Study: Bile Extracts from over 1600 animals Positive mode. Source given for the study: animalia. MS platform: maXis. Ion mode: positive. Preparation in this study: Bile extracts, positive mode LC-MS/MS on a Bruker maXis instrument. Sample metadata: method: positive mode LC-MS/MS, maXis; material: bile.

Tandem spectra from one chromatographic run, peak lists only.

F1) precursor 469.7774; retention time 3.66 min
133.084 | 100
177.110 | 77
283.171 | 21
221.133 | 19
144.076 | 18
166.088 | 16
188.103 | 15
239.151 | 12
261.115 | 8
195.123 | 8
419.220 | 8
287.151 | 7
131.074 | 6
175.097 | 6
210.110 | 6
199.094 | 6
375.198 | 6
134.086 | 6
435.201 | 6
178.115 | 5
283.129 | 5
189.102 | 5

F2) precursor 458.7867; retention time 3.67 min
133.085 | 100
177.112 | 55
221.133 | 17
175.097 | 13
283.175 | 12
131.067 | 12
317.171 | 9
134.083 | 8
151.107 | 8
275.155 | 8
139.072 | 7
335.163 | 7
111.077 | 7
265.170 | 7
217.098 | 7
299.154 | 6
253.145 | 6
167.066 | 6
281.178 | 6
259.113 | 6
195.085 | 6
102.070 | 6

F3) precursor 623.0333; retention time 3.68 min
540.006 | 100
623.031 | 99
477.988 | 42
558.019 | 33
393.973 | 31
455.988 | 24
475.995 | 24
413.977 | 16
415.974 | 14
331.952 | 10
541.008 | 9
351.959 | 9
457.988 | 8
245.936 | 6
329.956 | 6
289.942 | 6
395.965 | 5
559.020 | 5
353.951 | 5
333.952 | 5
478.991 | 4
291.936 | 4

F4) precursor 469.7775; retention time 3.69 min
133.086 | 100
177.108 | 81
283.172 | 34
221.139 | 31
199.094 | 21
120.081 | 20
144.077 | 14
253.189 | 14
126.021 | 14
239.147 | 13
175.090 | 13
327.189 | 12
391.185 | 11
166.092 | 11
188.107 | 11
305.147 | 10
235.106 | 10
178.115 | 10
435.224 | 9
158.101 | 8
375.196 | 8

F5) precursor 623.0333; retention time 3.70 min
540.007 | 100
623.033 | 93
477.988 | 40
475.993 | 28
558.015 | 28
393.970 | 22
455.986 | 20
331.953 | 16
413.979 | 14
415.970 | 13
541.006 | 12
351.959 | 8
289.942 | 7
353.956 | 7
457.978 | 6
287.946 | 6
290.928 | 5
395.963 | 5
311.948 | 5
478.993 | 5
269.938 | 5
333.950 | 5

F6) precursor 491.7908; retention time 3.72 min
133.083 | 100
177.110 | 79
221.139 | 37
283.176 | 33
144.079 | 18
435.218 | 10
416.319 | 9
210.114 | 9
265.164 | 9
134.087 | 8
239.148 | 7
479.239 | 7
195.121 | 7
375.199 | 7
437.220 | 7
393.203 | 7
175.074 | 6
199.097 | 6
287.165 | 6
305.146 | 6
490.281 | 6
284.176 | 6

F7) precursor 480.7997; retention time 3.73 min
177.112 | 100
165.067 | 70
133.084 | 59
221.142 | 38
283.176 | 26
357.172 | 26
398.299 | 26
357.138 | 20
219.136 | 17
186.036 | 16
164.058 | 15
126.018 | 15
161.113 | 15
326.166 | 14
175.096 | 14
107.082 | 13
159.093 | 12
367.211 | 12
380.208 | 12
185.082 | 11
313.044 | 11
435.201 | 11

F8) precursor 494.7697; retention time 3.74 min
416.314 | 100
417.316 | 26
177.112 | 11
494.765 | 11
133.085 | 8
416.216 | 4
437.234 | 4
221.129 | 4
178.119 | 4

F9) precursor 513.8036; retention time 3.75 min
133.085 | 100
177.112 | 89
221.137 | 35
283.174 | 29
144.076 | 23
416.311 | 17
188.098 | 15
166.091 | 14
175.093 | 11
199.095 | 11
155.096 | 10
287.142 | 9
178.112 | 8
166.078 | 8
261.131 | 7
131.065 | 7
284.178 | 7
419.233 | 7
134.086 | 7
239.147 | 7
437.242 | 7
265.161 | 6

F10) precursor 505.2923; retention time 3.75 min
245.047 | 100
133.085 | 95
177.113 | 55
165.091 | 53
264.119 | 21
126.023 | 18
221.134 | 17
165.053 | 15
149.095 | 12
172.077 | 11
435.211 | 11
102.067 | 11
276.113 | 9
283.173 | 9
390.243 | 9
109.100 | 8
382.260 | 8
166.088 | 8
287.152 | 8
159.103 | 8
285.065 | 8
178.113 | 8

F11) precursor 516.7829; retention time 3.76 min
516.784 | 100
177.109 | 22
133.079 | 15
221.134 | 7
283.178 | 7
144.074 | 7
283.151 | 6
210.112 | 4
391.186 | 4
223.139 | 4
353.236 | 4
331.166 | 3
515.195 | 3
188.098 | 3
166.087 | 3
201.030 | 3
239.148 | 3
461.233 | 3
222.106 | 3
458.160 | 3
178.105 | 3

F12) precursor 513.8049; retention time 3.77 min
133.085 | 100
177.112 | 71
413.300 | 25
283.173 | 23
395.291 | 20
221.131 | 19
133.063 | 18
126.023 | 18
144.082 | 14
370.203 | 13
123.116 | 12
414.308 | 12
269.188 | 11
365.278 | 11
178.118 | 11
287.148 | 11
159.117 | 10
197.119 | 10
175.104 | 9
305.160 | 9
327.202 | 9
396.300 | 9

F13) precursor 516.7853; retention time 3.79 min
133.085 | 100
177.112 | 49
189.164 | 17
134.087 | 12
102.065 | 12
516.779 | 11
184.027 | 10
283.176 | 10
221.139 | 9
239.151 | 8
124.077 | 8
293.133 | 8
249.110 | 7
390.182 | 7
207.179 | 7
113.063 | 6
133.042 | 6
258.089 | 6
239.122 | 6
159.103 | 6
103.040 | 5
221.117 | 5

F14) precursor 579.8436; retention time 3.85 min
133.085 | 100
177.110 | 87
221.135 | 42
283.170 | 28
175.095 | 27
166.090 | 24
131.067 | 21
177.082 | 17
134.086 | 14
195.124 | 14
569.310 | 13
103.037 | 13
578.219 | 12
188.105 | 12
435.224 | 12
165.056 | 11
179.117 | 11
199.101 | 10
284.171 | 10
331.165 | 10
144.073 | 9
523.257 | 9

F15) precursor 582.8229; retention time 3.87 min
582.826 | 100
177.112 | 79
133.086 | 72
221.139 | 42
283.173 | 19
136.078 | 16
390.232 | 16
301.135 | 16
563.167 | 16
305.163 | 15
503.284 | 15
265.218 | 15
482.199 | 14
166.100 | 14
153.097 | 13
209.133 | 13
524.104 | 13
179.133 | 13
177.068 | 13
134.079 | 13
126.018 | 12
525.273 | 12

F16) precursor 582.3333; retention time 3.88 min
133.084 | 100
177.110 | 44
582.340 | 27
221.143 | 19
102.068 | 15
283.167 | 14
121.026 | 13
178.101 | 12
239.152 | 11
539.272 | 11
145.097 | 11
134.083 | 10
166.094 | 10
175.096 | 9
267.173 | 9
126.024 | 9
219.119 | 9
525.290 | 9
124.083 | 8
223.142 | 8
120.077 | 8
183.056 | 8

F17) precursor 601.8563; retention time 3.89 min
133.085 | 100
177.111 | 54
283.176 | 29
126.017 | 22
424.221 | 12
188.100 | 12
221.130 | 12
148.002 | 12
375.189 | 12
524.281 | 10
166.089 | 10
189.167 | 9
199.117 | 8
251.080 | 8
131.073 | 8
155.079 | 8
189.105 | 8
219.115 | 8
117.088 | 8
239.151 | 8
144.082 | 7
210.114 | 7

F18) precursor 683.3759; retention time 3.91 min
505.323 | 100
487.313 | 90
683.375 | 48
507.339 | 44
397.271 | 38
506.326 | 36
383.273 | 36
489.326 | 34
175.073 | 33
379.272 | 32
488.322 | 29
469.306 | 26
471.315 | 25
381.266 | 25
427.290 | 20
157.063 | 19
453.299 | 19
490.339 | 19
508.344 | 18
622.027 | 18
681.365 | 17
127.111 | 16

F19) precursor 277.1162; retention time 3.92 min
247.102 | 100
177.066 | 61
165.065 | 40
277.120 | 37
203.080 | 35
163.059 | 28
229.095 | 21
248.111 | 19
150.057 | 19
149.025 | 15
130.061 | 13
215.095 | 13
166.065 | 11
159.050 | 11
178.055 | 10
186.079 | 9
205.096 | 9
178.077 | 9
176.060 | 9
104.062 | 8
259.098 | 8
106.065 | 7

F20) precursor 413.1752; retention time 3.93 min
186.090 | 100
228.103 | 53
158.092 | 15
171.070 | 14
156.087 | 14
184.073 | 11
216.102 | 10
210.095 | 10
229.108 | 10
187.092 | 9
174.090 | 9
133.081 | 8
172.074 | 8
200.105 | 7
230.109 | 7
288.153 | 7
170.053 | 7
145.096 | 7
211.134 | 7
296.062 | 6
115.078 | 6
182.094 | 6

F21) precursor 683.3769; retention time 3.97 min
507.334 | 100
489.335 | 70
471.323 | 55
381.282 | 51
508.342 | 32
622.017 | 28
399.291 | 28
453.315 | 26
683.383 | 21
472.316 | 20
453.283 | 20
163.149 | 20
411.286 | 17
245.227 | 17
403.280 | 17
362.292 | 17
363.269 | 16
343.187 | 15
165.045 | 15
490.329 | 15
107.087 | 13
393.288 | 13

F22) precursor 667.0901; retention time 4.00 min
622.029 | 100
623.027 | 18
540.015 | 13
587.255 | 13
664.295 | 8
622.977 | 7
621.920 | 7
627.320 | 6
665.299 | 6
148.009 | 5
571.241 | 5
588.278 | 5
570.225 | 5
552.243 | 5
569.256 | 5
165.051 | 5
471.309 | 4
621.859 | 4
477.984 | 4
567.233 | 4
279.081 | 4
221.115 | 4

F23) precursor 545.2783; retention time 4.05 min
411.288 | 100
267.172 | 98
412.293 | 51
429.300 | 44
393.278 | 42
227.140 | 38
295.203 | 37
251.180 | 36
209.134 | 33
363.266 | 29
285.180 | 29
249.165 | 27
143.085 | 25
430.303 | 24
375.270 | 23
171.117 | 22
269.197 | 22
197.135 | 21
296.208 | 19
268.171 | 19
145.096 | 19
223.149 | 19

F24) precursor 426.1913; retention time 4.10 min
165.089 | 100
279.073 | 29
203.107 | 29
189.090 | 14
301.182 | 14
283.165 | 11
208.065 | 9
149.088 | 8
273.183 | 8
177.088 | 8
191.105 | 8
204.116 | 7
175.110 | 7
205.119 | 7
217.124 | 6
190.093 | 6
166.095 | 5
366.100 | 5
105.062 | 4
126.011 | 4
207.103 | 4
173.096 | 4

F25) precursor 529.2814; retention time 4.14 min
462.264 | 100
337.250 | 57
413.305 | 52
148.002 | 36
431.315 | 34
319.240 | 31
251.179 | 30
395.252 | 26
227.139 | 25
213.163 | 25
484.253 | 25
126.019 | 24
395.297 | 23
208.066 | 23
199.145 | 22
253.192 | 20
209.132 | 18
463.267 | 17
211.146 | 16
414.296 | 16
171.114 | 15
338.253 | 15

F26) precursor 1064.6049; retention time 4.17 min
462.265 | 100
480.276 | 54
498.287 | 45
463.269 | 31
516.296 | 21
415.319 | 20
433.330 | 16
481.280 | 15
499.290 | 12
337.252 | 12
464.266 | 8
416.323 | 8
517.301 | 6
984.654 | 6
434.335 | 6
482.278 | 5
500.289 | 4
451.342 | 4
397.309 | 3
985.652 | 3

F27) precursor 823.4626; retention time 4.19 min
433.329 | 100
415.318 | 97
434.333 | 30
416.322 | 28
513.286 | 20
451.340 | 17
469.350 | 14
531.296 | 13
495.275 | 12
397.308 | 11
549.308 | 10
514.289 | 6
435.336 | 5
417.326 | 5
452.343 | 5
470.356 | 5
532.299 | 4
496.278 | 3
398.312 | 3

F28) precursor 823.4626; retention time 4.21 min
433.329 | 100
415.319 | 97
434.333 | 29
416.322 | 28
513.286 | 21
451.341 | 16
469.351 | 14
495.276 | 12
531.297 | 12
397.307 | 11
549.308 | 10
514.290 | 6
435.338 | 5
417.328 | 5
452.344 | 5
470.354 | 4
532.301 | 4
496.280 | 4
398.313 | 3
550.312 | 3

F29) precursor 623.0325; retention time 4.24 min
623.032 | 100
540.005 | 98
477.990 | 40
558.019 | 34
393.969 | 23
475.993 | 21
455.987 | 20
541.009 | 13
415.971 | 13
413.975 | 11
331.953 | 11
351.961 | 9
289.945 | 8
457.982 | 7
478.988 | 5
353.956 | 5
395.965 | 5
290.927 | 5
333.947 | 4
373.965 | 4
329.957 | 4
269.936 | 4

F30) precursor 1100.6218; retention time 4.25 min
433.329 | 100
415.319 | 88
434.333 | 33
416.323 | 28
469.350 | 28
451.340 | 28
937.698 | 23
513.286 | 18
1017.656 | 16
938.704 | 15
531.298 | 11
397.309 | 10
1018.659 | 10
495.277 | 10
452.343 | 10
549.308 | 10
470.355 | 9
919.689 | 6
514.290 | 6
435.336 | 6
939.707 | 6
1019.663 | 5

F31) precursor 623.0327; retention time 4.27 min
623.031 | 100
540.006 | 98
477.990 | 41
558.016 | 33
475.994 | 24
455.988 | 22
393.970 | 22
413.976 | 16
415.972 | 14
541.008 | 13
331.954 | 12
457.986 | 8
351.959 | 8
289.942 | 7
478.981 | 6
353.954 | 5
395.963 | 5
269.934 | 5
287.947 | 4
373.965 | 4
559.022 | 4
333.950 | 4

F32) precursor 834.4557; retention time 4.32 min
433.330 | 100
415.318 | 97
491.334 | 61
473.322 | 48
571.290 | 36
434.335 | 33
416.321 | 28
469.352 | 27
492.335 | 25
451.341 | 21
513.286 | 18
474.327 | 15
495.275 | 12
531.295 | 12
397.307 | 11
566.336 | 10
572.299 | 9
549.307 | 8
470.353 | 8
486.381 | 8
417.326 | 7
452.342 | 5

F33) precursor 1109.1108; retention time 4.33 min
433.329 | 100
1017.661 | 94
415.319 | 67
1039.639 | 58
469.352 | 57
937.702 | 55
566.334 | 51
1018.662 | 50
571.293 | 44
451.338 | 41
1040.647 | 41
513.287 | 39
938.708 | 39
549.310 | 37
434.335 | 33
531.295 | 30
473.324 | 29
491.331 | 26
572.293 | 23
1019.663 | 23
1041.641 | 20
486.377 | 20

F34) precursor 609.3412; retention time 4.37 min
415.319 | 100
397.308 | 36
416.322 | 31
433.327 | 28
253.194 | 15
379.299 | 12
398.311 | 10
281.229 | 8
159.104 | 6
417.327 | 6
380.304 | 6
361.285 | 6
227.179 | 6
434.331 | 5
215.179 | 5
255.209 | 4
254.200 | 4
416.259 | 4
141.088 | 4
145.100 | 4
213.163 | 4
269.187 | 3

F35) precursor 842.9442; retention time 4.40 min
415.319 | 100
433.332 | 77
491.333 | 53
473.325 | 38
416.321 | 29
434.335 | 24
571.289 | 24
513.290 | 18
469.348 | 17
566.341 | 16
451.337 | 12
492.337 | 12
486.377 | 11
397.308 | 10
495.277 | 10
572.294 | 10
549.310 | 9
474.319 | 8
417.325 | 7
435.328 | 7
433.243 | 7
415.250 | 6

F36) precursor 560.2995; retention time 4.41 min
491.330 | 100
415.318 | 74
473.323 | 53
492.336 | 34
397.309 | 21
433.329 | 20
416.313 | 17
253.196 | 17
474.320 | 12
279.067 | 9
434.335 | 8
379.295 | 8
493.334 | 7
398.324 | 6
417.328 | 6
227.181 | 6
213.168 | 5
171.117 | 4
159.095 | 4
281.226 | 4
323.272 | 4
349.286 | 4

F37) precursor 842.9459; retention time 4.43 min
415.316 | 100
433.329 | 75
491.332 | 70
473.320 | 48
571.293 | 34
416.326 | 28
566.331 | 19
434.331 | 18
451.343 | 16
492.335 | 15
572.295 | 14
513.283 | 13
397.303 | 13
474.330 | 12
495.278 | 11
587.253 | 11
469.353 | 9
159.100 | 9
469.321 | 8
486.377 | 8
470.349 | 7
379.306 | 7

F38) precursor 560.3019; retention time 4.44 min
491.332 | 100
415.320 | 67
473.322 | 42
492.334 | 32
416.322 | 25
397.304 | 25
433.319 | 23
253.191 | 13
474.314 | 12
434.336 | 12
398.297 | 8
213.164 | 6
455.311 | 5
279.068 | 5
379.301 | 5
519.099 | 5
433.257 | 5
492.275 | 5
349.285 | 5
367.295 | 4
493.335 | 4
187.133 | 4

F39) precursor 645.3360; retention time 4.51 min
177.065 | 100
451.295 | 55
469.305 | 26
203.084 | 25
229.095 | 20
452.296 | 17
178.068 | 11
470.304 | 10
451.229 | 8
191.081 | 8
433.278 | 7
471.308 | 7
453.305 | 6
217.100 | 6
587.269 | 6
587.203 | 5
230.097 | 4
201.163 | 4
399.331 | 4
163.153 | 4
397.307 | 3
645.345 | 3

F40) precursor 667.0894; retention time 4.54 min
622.025 | 100
623.038 | 15
540.013 | 12
621.911 | 10
491.277 | 5
624.034 | 5
539.936 | 4
428.311 | 4
665.287 | 4
341.257 | 4
253.185 | 4
488.169 | 3
189.125 | 3
489.216 | 3
588.268 | 3
161.140 | 3

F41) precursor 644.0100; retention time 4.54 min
177.065 | 100
451.291 | 31
203.082 | 29
471.307 | 26
469.294 | 21
453.298 | 19
435.302 | 16
229.096 | 16
587.261 | 14
191.081 | 10
217.099 | 8
467.285 | 8
469.247 | 8
452.300 | 7
178.073 | 7
379.282 | 6
381.319 | 6
588.264 | 6
470.304 | 6
217.192 | 5
644.015 | 5
173.131 | 5

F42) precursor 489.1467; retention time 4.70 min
327.093 | 100
295.067 | 50
328.096 | 15
296.072 | 7

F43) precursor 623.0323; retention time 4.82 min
623.032 | 100
540.004 | 96
477.988 | 41
558.017 | 37
475.995 | 25
455.986 | 20
393.970 | 20
413.977 | 17
415.975 | 14
331.951 | 13
541.010 | 10
351.960 | 8
289.943 | 8
478.995 | 7
291.938 | 6
287.947 | 5
373.964 | 5
395.958 | 5
457.973 | 5
269.940 | 5
333.946 | 4
329.955 | 4

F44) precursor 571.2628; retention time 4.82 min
571.259 | 100
475.335 | 50
553.252 | 20
491.329 | 19
457.329 | 15
476.339 | 14
473.325 | 6
502.298 | 6
492.343 | 5
553.194 | 5
554.248 | 5
377.280 | 4
458.338 | 4
440.326 | 3
439.314 | 3
492.288 | 3
474.312 | 3
437.264 | 3
503.301 | 2
250.109 | 2
569.251 | 2
491.233 | 2

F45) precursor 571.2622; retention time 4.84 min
571.260 | 100
475.338 | 39
491.334 | 18
553.250 | 18
457.329 | 11
476.341 | 8
492.345 | 7
439.321 | 7
502.301 | 6
554.254 | 6
473.314 | 5
458.332 | 4
535.239 | 3
517.226 | 3
393.215 | 2
492.279 | 2
145.102 | 2
159.115 | 2
399.338 | 2
440.331 | 2
555.249 | 2
381.310 | 2

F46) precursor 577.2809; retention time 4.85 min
577.277 | 100
148.004 | 10
524.283 | 5
575.246 | 5
142.936 | 5
475.341 | 5
165.091 | 4
458.338 | 4
457.330 | 3
461.297 | 3
542.301 | 3
245.049 | 3
571.266 | 2
459.303 | 2
397.307 | 2
253.191 | 2
245.016 | 2
147.106 | 2
213.162 | 2
126.014 | 2
150.003 | 2
560.309 | 2

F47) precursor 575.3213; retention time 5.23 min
159.079 | 100
381.277 | 24
133.065 | 24
173.095 | 22
157.065 | 15
203.179 | 13
160.085 | 12
363.270 | 12
365.281 | 10
135.112 | 7
382.276 | 7
213.127 | 6
191.179 | 5
175.110 | 5
147.078 | 5
295.205 | 5
123.116 | 4
217.191 | 4
185.098 | 4
161.128 | 4
133.099 | 4
199.110 | 4

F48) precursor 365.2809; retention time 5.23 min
159.082 | 100
133.063 | 46
157.064 | 24
173.093 | 11
149.133 | 10
105.070 | 9
211.109 | 9
107.085 | 8
160.082 | 8
185.100 | 8
147.073 | 7
121.103 | 6
175.145 | 6
141.071 | 6
199.111 | 6
213.118 | 5
145.064 | 5
115.048 | 5
163.150 | 5
200.114 | 5
109.098 | 5
202.122 | 5

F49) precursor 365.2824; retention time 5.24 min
159.080 | 100
133.063 | 39
157.064 | 21
160.081 | 15
185.096 | 10
213.125 | 8
149.133 | 7
173.100 | 7
199.110 | 6
171.081 | 5
161.085 | 5
213.166 | 5
95.084 | 5
145.061 | 5
158.070 | 5
147.084 | 4
211.143 | 4
211.113 | 4
131.078 | 4
173.072 | 4
144.050 | 4
134.074 | 4

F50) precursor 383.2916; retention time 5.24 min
159.079 | 100
133.062 | 26
160.084 | 15
157.062 | 14
173.096 | 14
185.099 | 12
365.277 | 9
211.105 | 8
135.118 | 7
213.129 | 7
199.109 | 6
141.073 | 6
105.069 | 6
147.079 | 5
109.095 | 5
95.087 | 5
161.132 | 4
145.066 | 4
281.190 | 3
197.099 | 3
144.059 | 3
197.076 | 3

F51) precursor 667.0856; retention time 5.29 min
622.034 | 100
623.031 | 21
621.925 | 12
540.002 | 7
577.253 | 6
441.327 | 5
558.012 | 5
595.246 | 4
477.994 | 4
211.058 | 3

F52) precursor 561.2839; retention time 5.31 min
142.937 | 100
441.331 | 21
561.280 | 16
442.336 | 14
459.342 | 8
142.908 | 8
161.132 | 5
159.083 | 5
144.927 | 4
160.947 | 4
559.271 | 4
255.206 | 4
165.092 | 4
213.165 | 4
559.230 | 3
365.285 | 3
285.229 | 3
163.148 | 3
245.189 | 3
121.103 | 3
126.019 | 3
262.841 | 3

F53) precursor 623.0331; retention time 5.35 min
540.007 | 100
623.030 | 97
477.990 | 40
558.021 | 32
475.990 | 22
393.968 | 22
455.986 | 21
415.972 | 20
413.979 | 17
541.010 | 14
351.957 | 10
457.980 | 9
331.952 | 9
329.961 | 9
289.945 | 8
395.965 | 8
353.956 | 6
311.946 | 6
290.921 | 6
371.971 | 6
373.962 | 6
291.945 | 5

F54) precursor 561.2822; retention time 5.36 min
142.935 | 100
505.292 | 37
441.331 | 23
561.276 | 22
255.208 | 16
187.139 | 15
213.165 | 15
439.311 | 12
151.108 | 11
379.287 | 11
215.182 | 10
137.136 | 10
157.099 | 10
149.135 | 9
366.314 | 9
135.115 | 9
559.278 | 8
147.997 | 8
528.328 | 8
283.238 | 8
227.167 | 8
506.261 | 7

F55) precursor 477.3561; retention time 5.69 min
184.075 | 100
251.176 | 61
104.104 | 36
213.157 | 35
279.202 | 33
253.189 | 32
133.101 | 32
295.242 | 32
159.112 | 31
185.130 | 29
147.117 | 27
171.113 | 27
111.078 | 26
209.134 | 26
105.067 | 23
187.149 | 23
441.331 | 23
391.292 | 23
145.099 | 22
269.192 | 22
227.151 | 21
319.244 | 19

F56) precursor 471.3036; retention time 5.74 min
471.305 | 100
184.077 | 11
185.079 | 6
397.297 | 5
145.091 | 5
146.100 | 5
165.095 | 4
225.082 | 4
95.088 | 4
468.268 | 4
279.200 | 4
126.026 | 4
134.999 | 4
372.168 | 4
454.177 | 4

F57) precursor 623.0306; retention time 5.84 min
540.006 | 100
623.030 | 95
477.991 | 46
558.016 | 33
393.972 | 31
455.988 | 26
475.997 | 25
415.973 | 18
413.978 | 17
331.952 | 16
351.956 | 13
541.000 | 12
289.940 | 10
165.093 | 9
291.932 | 8
559.018 | 7
478.994 | 7
311.948 | 7
457.984 | 6
395.962 | 6
269.937 | 6
287.941 | 6

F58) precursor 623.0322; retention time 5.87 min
540.005 | 100
623.032 | 82
477.992 | 43
558.013 | 29
393.968 | 24
475.992 | 23
455.990 | 20
415.969 | 14
413.977 | 13
331.950 | 13
541.013 | 12
289.944 | 10
457.980 | 8
269.930 | 7
539.888 | 7
333.951 | 7
373.963 | 6
351.961 | 6
478.990 | 6
540.958 | 5
291.935 | 5
391.966 | 5

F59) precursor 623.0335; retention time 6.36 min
623.034 | 100
540.003 | 88
558.022 | 35
477.989 | 34
393.972 | 26
475.994 | 21
413.978 | 19
415.970 | 15
455.986 | 15
331.953 | 15
289.942 | 11
541.003 | 11
351.963 | 11
165.091 | 9
457.982 | 7
353.952 | 7
373.959 | 6
540.962 | 6
287.946 | 5
539.883 | 5
391.969 | 5
478.998 | 4

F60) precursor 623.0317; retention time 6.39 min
540.007 | 100
623.033 | 78
477.987 | 40
393.968 | 30
558.018 | 28
455.990 | 20
475.993 | 20
413.972 | 17
541.015 | 14
331.953 | 14
165.091 | 11
415.971 | 10
457.984 | 7
373.966 | 7
353.951 | 7
351.953 | 7
414.969 | 6
289.947 | 6
267.944 | 6
475.944 | 6
311.949 | 5
416.961 | 5

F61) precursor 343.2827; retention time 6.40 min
341.263 | 100
184.072 | 80
264.262 | 43
264.233 | 20
327.068 | 17
125.104 | 16
105.028 | 15
201.127 | 14
301.133 | 13
124.994 | 13
147.119 | 13
95.078 | 12
174.121 | 12
211.123 | 12
277.202 | 12
109.107 | 11
139.111 | 11
149.017 | 11

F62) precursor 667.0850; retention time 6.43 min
622.038 | 100
621.925 | 13
344.251 | 12
540.013 | 11
623.040 | 10
134.991 | 6
270.977 | 6
249.123 | 6
165.129 | 6
623.098 | 5
281.158 | 5
351.964 | 5
140.073 | 5
303.032 | 5
184.069 | 5
622.996 | 5
353.164 | 5

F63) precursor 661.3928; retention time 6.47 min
485.358 | 100
486.364 | 30
661.394 | 11
487.367 | 8
485.258 | 7
